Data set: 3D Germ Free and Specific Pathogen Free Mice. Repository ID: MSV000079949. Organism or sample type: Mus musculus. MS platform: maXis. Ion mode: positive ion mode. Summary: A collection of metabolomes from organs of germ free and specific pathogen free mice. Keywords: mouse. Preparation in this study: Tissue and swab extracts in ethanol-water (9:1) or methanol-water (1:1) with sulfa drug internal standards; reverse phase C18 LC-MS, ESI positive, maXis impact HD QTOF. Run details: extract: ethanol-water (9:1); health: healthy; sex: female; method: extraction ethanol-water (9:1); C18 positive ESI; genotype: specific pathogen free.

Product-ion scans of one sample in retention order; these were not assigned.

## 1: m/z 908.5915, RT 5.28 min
#Ion m/z, relative abundance
464.2818, 100
500.3037, 51
465.2839, 47
482.2946, 44
483.2973, 24
466.2861, 16
501.3094, 13
484.3009, 11
502.3084, 9
339.2661, 7

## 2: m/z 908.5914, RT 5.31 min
#Ion m/z, relative abundance
464.2830, 100
500.3046, 29
482.2930, 22
465.2854, 22
483.2932, 15
501.3086, 10
466.2877, 8
502.3014, 6
431.2787, 5
484.2962, 5

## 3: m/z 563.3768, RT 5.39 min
#Ion m/z, relative abundance
563.3759, 100
397.2483, 14
341.9359, 13
425.1953, 12
438.1260, 12
205.1325, 11
219.1319, 11
451.4952, 10
272.0896, 10
130.9998, 10

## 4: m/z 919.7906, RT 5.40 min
#Ion m/z, relative abundance
861.2752, 100
86.0947, 91
780.6277, 91
786.9553, 91
386.1932, 87
244.0867, 85
429.2586, 81
416.9233, 79
445.2614, 79
704.3290, 76

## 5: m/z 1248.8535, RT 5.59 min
#Ion m/z, relative abundance
839.5628, 100
840.5655, 74
818.5842, 26
431.2774, 25
426.3200, 24
819.5854, 18
841.5699, 17
427.3265, 14
817.5786, 13
432.2840, 13

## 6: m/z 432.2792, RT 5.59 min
#Ion m/z, relative abundance
432.2794, 100
174.0725, 14
146.0267, 13
95.0845, 12
263.1793, 12
309.8217, 11
103.1030, 11
390.0660, 11
237.0589, 11
357.1686, 11

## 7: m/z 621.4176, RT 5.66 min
#Ion m/z, relative abundance
621.4192, 100
213.1644, 15
487.2422, 14
175.1707, 14
351.2691, 13
361.0150, 13
260.9688, 13
262.1197, 12
382.2579, 12
567.0971, 12

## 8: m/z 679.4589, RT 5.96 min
#Ion m/z, relative abundance
679.4593, 100
500.2959, 24
405.0317, 16
260.1121, 16
346.1873, 15
135.0289, 14
269.1401, 14
309.1296, 14
460.9337, 14
271.1036, 13

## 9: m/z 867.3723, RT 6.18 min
#Ion m/z, relative abundance
453.1663, 100
454.1702, 34
455.1678, 20
437.1942, 9
456.1700, 4
453.0868, 4
439.2029, 3

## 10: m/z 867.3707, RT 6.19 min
#Ion m/z, relative abundance
453.1672, 100
454.1719, 24
455.1683, 15
437.1886, 4

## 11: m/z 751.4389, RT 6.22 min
#Ion m/z, relative abundance
437.1914, 100
438.1998, 30
437.2810, 11
337.2404, 9
439.2019, 8
564.2963, 8
119.0790, 8
424.1063, 7
579.3048, 7
484.9856, 7

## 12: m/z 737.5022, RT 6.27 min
#Ion m/z, relative abundance
737.5024, 100
437.1857, 21
374.8983, 19
495.1776, 19
564.3024, 18
505.2294, 18
104.1068, 17
358.8170, 15
488.2088, 14
681.3664, 14

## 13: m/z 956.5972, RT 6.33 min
#Ion m/z, relative abundance
564.3055, 100
565.3112, 33
104.1061, 23
505.2336, 15
542.3225, 14
564.0624, 12
319.1211, 11
520.2533, 11
439.2504, 10
510.5463, 9

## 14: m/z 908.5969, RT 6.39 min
#Ion m/z, relative abundance
516.3056, 100
517.3060, 27
457.2291, 11
518.3148, 8
104.1067, 7
415.2787, 5
519.3216, 4
86.0930, 4
494.3196, 3
457.2896, 3

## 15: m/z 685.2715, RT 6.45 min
#Ion m/z, relative abundance
685.2684, 100
349.0048, 87
330.9995, 48
337.2733, 45
531.2679, 38
594.1763, 27
269.0408, 24
521.1481, 19
256.9576, 19
423.0394, 17

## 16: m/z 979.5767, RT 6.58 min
#Ion m/z, relative abundance
502.2930, 100
478.2900, 80
503.2975, 40
484.2799, 32
479.2942, 28
361.2712, 26
337.2756, 25
520.3424, 20
500.2635, 14
504.3095, 14

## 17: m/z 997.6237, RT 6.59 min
#Ion m/z, relative abundance
520.3397, 100
521.3433, 28
522.3448, 11

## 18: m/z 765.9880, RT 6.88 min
#Ion m/z, relative abundance
518.3215, 100
104.1084, 42
519.3231, 40
496.3401, 37
184.0703, 15
522.3546, 12
511.3457, 12
518.4294, 11
762.9777, 11
459.2358, 11

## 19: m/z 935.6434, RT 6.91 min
#Ion m/z, relative abundance
496.3398, 100
497.3390, 39
104.1046, 18
518.3183, 13
546.3452, 13
480.3117, 12
339.2887, 11
498.3527, 10
544.3337, 10
462.3092, 9

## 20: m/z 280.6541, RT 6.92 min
#Ion m/z, relative abundance
136.9312, 100
210.9666, 27
118.9186, 27
190.9655, 24
154.9417, 22
212.0080, 16
174.9525, 16
252.1243, 16
258.0836, 15
233.1328, 15

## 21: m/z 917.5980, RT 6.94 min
#Ion m/z, relative abundance
480.3078, 100
438.2991, 49
339.2888, 44
481.3113, 25
462.2987, 22
439.2987, 16
482.3555, 8
340.2940, 7
463.3018, 6
419.2538, 5

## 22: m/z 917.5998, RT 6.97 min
#Ion m/z, relative abundance
480.3093, 100
438.2971, 58
339.2886, 46
481.3142, 29
462.2990, 20
482.3593, 20
544.3398, 10
439.3028, 9
440.3107, 8
463.3080, 7

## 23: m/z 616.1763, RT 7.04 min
#Ion m/z, relative abundance
616.1783, 100
557.1647, 56
556.1699, 29
558.1575, 28
557.2346, 17
614.1738, 17
177.0015, 16
497.4001, 16
133.0636, 15
146.9797, 15

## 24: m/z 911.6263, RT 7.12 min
#Ion m/z, relative abundance
911.6234, 100
544.3465, 19
464.3058, 18
616.1760, 15
880.1807, 12
487.2907, 11
115.9587, 11
188.0650, 11
460.2854, 11
232.1586, 10

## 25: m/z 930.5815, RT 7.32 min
#Ion m/z, relative abundance
341.3052, 100
482.3208, 31
342.3077, 22
546.3461, 7
504.3313, 5
343.3210, 4
310.2975, 4
483.3237, 4
539.7894, 4
281.3051, 4

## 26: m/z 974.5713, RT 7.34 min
#Ion m/z, relative abundance
524.3712, 100
526.3128, 99
341.3041, 78
184.0731, 56
508.3008, 44
525.3691, 43
421.2696, 30
527.3159, 27
342.3103, 22
354.2997, 17

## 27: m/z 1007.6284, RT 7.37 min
#Ion m/z, relative abundance
482.3235, 100
341.3030, 38
483.3267, 27
524.3712, 24
464.3115, 19
525.3737, 10
526.3122, 10
184.0733, 9
526.3771, 8
342.3105, 7

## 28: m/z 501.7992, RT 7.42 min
#Ion m/z, relative abundance
461.2634, 100
443.2529, 20
462.2663, 17
341.3026, 14
195.0036, 6
120.9633, 4
381.2974, 4
327.2878, 4

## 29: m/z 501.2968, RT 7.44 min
#Ion m/z, relative abundance
461.2644, 100
462.2640, 15
341.3058, 12
443.2509, 12
120.9641, 5
195.0034, 5
477.2274, 5
495.2361, 4

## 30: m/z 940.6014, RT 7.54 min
#Ion m/z, relative abundance
524.3704, 100
525.3730, 33
104.1057, 19
546.3519, 14
547.3513, 10
490.2956, 9
489.7675, 7
388.0973, 7
493.9658, 7
527.3882, 7

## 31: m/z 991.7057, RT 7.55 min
#Ion m/z, relative abundance
524.3693, 100
525.3731, 45
546.3472, 14
526.3735, 7
104.1075, 6
184.0729, 5
506.3655, 4
468.3344, 4
526.2798, 4
547.3513, 3

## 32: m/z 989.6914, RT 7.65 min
#Ion m/z, relative abundance
524.3719, 100
525.3749, 34
104.1058, 15
572.3726, 9
526.3704, 8
466.3297, 8
467.3495, 8
110.8699, 7
573.3779, 7
526.2825, 7

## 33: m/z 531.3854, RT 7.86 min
#Ion m/z, relative abundance
531.3840, 100
424.7734, 13
143.0158, 13
86.1131, 13
330.2277, 12
182.0806, 12
288.6875, 12
341.2953, 12
242.2859, 11
435.2765, 11

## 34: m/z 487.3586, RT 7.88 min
#Ion m/z, relative abundance
487.3586, 100
277.2222, 15
312.2726, 14
443.2566, 13
193.0756, 12
368.1657, 12
317.1779, 12
469.2803, 11
367.8492, 11
204.0720, 10

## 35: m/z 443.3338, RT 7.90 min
#Ion m/z, relative abundance
443.3336, 100
269.1501, 10
191.0345, 10
163.1455, 10
167.0431, 10
269.9398, 10
289.2587, 10
441.2859, 9
296.2925, 9
136.0728, 9

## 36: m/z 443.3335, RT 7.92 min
#Ion m/z, relative abundance
443.3327, 100
313.2784, 17
105.0704, 14
148.9966, 13
119.0579, 13
159.1661, 13
281.8689, 12
188.0625, 11
123.1126, 10
171.0673, 10

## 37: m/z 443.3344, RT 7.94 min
#Ion m/z, relative abundance
443.3322, 100
441.2888, 20
313.2728, 15
161.1306, 14
399.2332, 13
142.9517, 13
149.1493, 12
246.2003, 11
265.2184, 11
156.0491, 11

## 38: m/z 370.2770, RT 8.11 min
#Ion m/z, relative abundance
324.3251, 100
325.3260, 44
368.4234, 38
95.0866, 32
266.2809, 20
97.0682, 14
163.1100, 13
109.1011, 12
127.0564, 11
83.0511, 11

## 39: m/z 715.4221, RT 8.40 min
#Ion m/z, relative abundance
369.2070, 100
370.2109, 30
369.3047, 16
133.0589, 11
386.3575, 10
390.3060, 10
372.2058, 10
600.5519, 10
265.0533, 9
177.1125, 9

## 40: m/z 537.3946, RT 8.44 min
#Ion m/z, relative abundance
537.3921, 100
351.2502, 13
311.2988, 13
535.3363, 11
263.1342, 9
534.3923, 9
206.0302, 8
457.3468, 8
160.0372, 8
515.7917, 8

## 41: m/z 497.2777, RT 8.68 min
#Ion m/z, relative abundance
497.2760, 100
184.0735, 43
120.9648, 15
185.0836, 14
459.2194, 13
322.3497, 13
441.2174, 13
104.1016, 12
179.1472, 12
111.1189, 12

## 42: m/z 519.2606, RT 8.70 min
#Ion m/z, relative abundance
519.2628, 100
459.2451, 17
104.1087, 14
517.3559, 14
96.9213, 14
363.1735, 14
184.0794, 14
145.0102, 13
137.0461, 12
516.2621, 12

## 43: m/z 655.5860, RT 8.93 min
#Ion m/z, relative abundance
339.2875, 100
337.2669, 27
340.2923, 20
397.2833, 12
120.0798, 11
369.2987, 9
116.0680, 7
115.0728, 7
338.2768, 7
268.8994, 7

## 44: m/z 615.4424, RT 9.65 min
#Ion m/z, relative abundance
615.4414, 100
439.3604, 19
151.1099, 18
613.0625, 12
133.0841, 12
144.0732, 11
149.1298, 11
356.0877, 11
321.2336, 10
556.4069, 10

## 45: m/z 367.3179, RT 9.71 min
#Ion m/z, relative abundance
324.3245, 100
367.3198, 92
133.0978, 48
325.3296, 44
109.1049, 36
149.0182, 29
184.1680, 28
100.8608, 27
307.2939, 27
324.1845, 27

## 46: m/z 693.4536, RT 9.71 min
#Ion m/z, relative abundance
693.4538, 100
437.2095, 12
184.0710, 12
505.3502, 9
125.0922, 8
691.4559, 6
185.0731, 6
506.3562, 5
367.3128, 5
691.5042, 4

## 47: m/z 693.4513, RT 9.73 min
#Ion m/z, relative abundance
693.4531, 100
505.3498, 28
691.4568, 14
184.0745, 13
506.3559, 12
212.0975, 11
211.0999, 9
137.0552, 8
437.2533, 8
192.1099, 7

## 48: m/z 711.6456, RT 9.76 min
#Ion m/z, relative abundance
367.3181, 100
368.3217, 46
663.4462, 25
496.2695, 21
608.3947, 15
664.4644, 15
687.4491, 13
607.3950, 13
709.4710, 13
551.3242, 13

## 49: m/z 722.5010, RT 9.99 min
#Ion m/z, relative abundance
685.4339, 100
686.4357, 20
607.3890, 15
663.4559, 12
551.3295, 12
608.3947, 8
495.2647, 7
552.3339, 5
685.5775, 5
184.0740, 4

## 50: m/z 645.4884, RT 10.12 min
#Ion m/z, relative abundance
645.4907, 100
117.0917, 18
117.9601, 15
283.1350, 12
265.1861, 12
385.1512, 12
479.2676, 12
581.8142, 12
386.1701, 11
456.9777, 11

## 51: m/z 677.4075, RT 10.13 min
#Ion m/z, relative abundance
607.3917, 100
495.2604, 61
677.4102, 41
551.3282, 38
663.4559, 31
552.3300, 27
439.2051, 25
664.4587, 14
115.9672, 14
496.2798, 13

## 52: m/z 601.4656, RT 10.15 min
#Ion m/z, relative abundance
601.4664, 100
221.1081, 12
89.0618, 11
166.0811, 10
204.1148, 10
435.3349, 10
260.9273, 10
327.1790, 10
279.1488, 9
80.9505, 9

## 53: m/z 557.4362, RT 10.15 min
#Ion m/z, relative abundance
557.4405, 100
172.0749, 20
85.0998, 12
311.2550, 12
156.0988, 10
262.9380, 10
409.3281, 10
530.7891, 10
154.0690, 9
242.9178, 9

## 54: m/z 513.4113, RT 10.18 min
#Ion m/z, relative abundance
513.4097, 100
319.7999, 12
465.9753, 10
287.9486, 9
309.8119, 9
383.3162, 9
199.1443, 9
172.9601, 9
256.2663, 9
469.3061, 9

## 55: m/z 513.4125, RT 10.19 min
#Ion m/z, relative abundance
513.4109, 100
256.2631, 13
469.3129, 12
353.2202, 10
459.8757, 9
451.2207, 9
288.1708, 9
363.2845, 9
408.7867, 9
201.1603, 9

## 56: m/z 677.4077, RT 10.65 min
#Ion m/z, relative abundance
677.4026, 100
495.2659, 19
175.0396, 18
371.1651, 15
326.7877, 15
551.3232, 15
233.1809, 14
675.5441, 14
408.9668, 14
181.9469, 13

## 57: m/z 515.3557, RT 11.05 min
#Ion m/z, relative abundance
515.3530, 100
513.4006, 18
318.7867, 17
379.2481, 17
144.9360, 15
327.0890, 14
370.2667, 14
263.0539, 13
256.2634, 13
333.2002, 13

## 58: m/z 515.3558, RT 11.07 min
#Ion m/z, relative abundance
515.3542, 100
471.3672, 15
381.7959, 13
283.2655, 12
290.8262, 11
344.3961, 11
429.3541, 11
158.9881, 11
347.1795, 11
426.7904, 11

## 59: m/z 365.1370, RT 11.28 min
#Ion m/z, relative abundance
160.1206, 100
182.8918, 91
183.1930, 91
151.1224, 88
160.0376, 86
281.2818, 85
265.1604, 82
291.1925, 82
201.0535, 79
209.0834, 76

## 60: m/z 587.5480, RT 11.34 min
#Ion m/z, relative abundance
587.5451, 100
163.0923, 15
385.2256, 14
305.1447, 14
148.9771, 13
326.2126, 13
382.8883, 13
396.1522, 13
120.0071, 12
403.3857, 12
